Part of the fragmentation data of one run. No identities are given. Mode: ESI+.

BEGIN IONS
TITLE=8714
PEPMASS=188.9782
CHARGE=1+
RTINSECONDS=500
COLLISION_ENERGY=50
43.3403 85
44.2425 75
46.9109 99
48.1106 81
89.8062 100
158.6002 73
165.7297 82
END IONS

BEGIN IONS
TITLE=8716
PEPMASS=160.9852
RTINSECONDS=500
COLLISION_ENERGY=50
61.0795 100
67.8994 79
81.7129 80
84.4471 76
133.2831 74
140.2490 81
END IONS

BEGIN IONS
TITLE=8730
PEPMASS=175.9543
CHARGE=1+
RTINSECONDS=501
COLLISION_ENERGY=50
84.0378 75
93.9016 100
108.9165 73
140.1874 80
175.9535 81
END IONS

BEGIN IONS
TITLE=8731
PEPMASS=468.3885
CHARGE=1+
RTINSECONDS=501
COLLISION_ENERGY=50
67.8882 85
73.6148 100
89.6304 91
106.8657 86
334.4144 94
END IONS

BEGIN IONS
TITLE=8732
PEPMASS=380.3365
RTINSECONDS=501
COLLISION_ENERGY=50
96.0824 85
202.9363 100
287.8080 94
304.6707 94
END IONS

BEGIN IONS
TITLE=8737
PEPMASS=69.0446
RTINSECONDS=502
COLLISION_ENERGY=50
42.6135 6
69.0447 100
END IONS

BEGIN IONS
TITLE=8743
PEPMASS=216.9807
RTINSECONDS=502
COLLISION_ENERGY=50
74.0755 88
80.9215 87
95.0333 100
199.1006 95
END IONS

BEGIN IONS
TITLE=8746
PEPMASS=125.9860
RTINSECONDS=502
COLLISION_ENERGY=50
50.0120 92
63.1351 93
78.2354 100
END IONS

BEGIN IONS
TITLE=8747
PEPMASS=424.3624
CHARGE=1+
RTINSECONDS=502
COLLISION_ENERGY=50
52.8052 97
54.5663 95
89.0597 94
106.2593 100
END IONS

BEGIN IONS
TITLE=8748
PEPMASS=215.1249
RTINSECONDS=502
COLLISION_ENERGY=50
100.3778 83
215.1267 100
END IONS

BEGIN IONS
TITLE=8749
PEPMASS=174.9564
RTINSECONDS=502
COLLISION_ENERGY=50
42.5246 75
47.4663 69
69.3224 70
76.5486 88
91.4202 87
92.9033 100
168.8647 70
END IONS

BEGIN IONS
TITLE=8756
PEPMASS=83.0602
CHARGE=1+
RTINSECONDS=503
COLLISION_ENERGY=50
42.0338 100
83.0603 38
END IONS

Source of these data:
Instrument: Thermo Orbitrap Exploris 240
Run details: run type: blank
Data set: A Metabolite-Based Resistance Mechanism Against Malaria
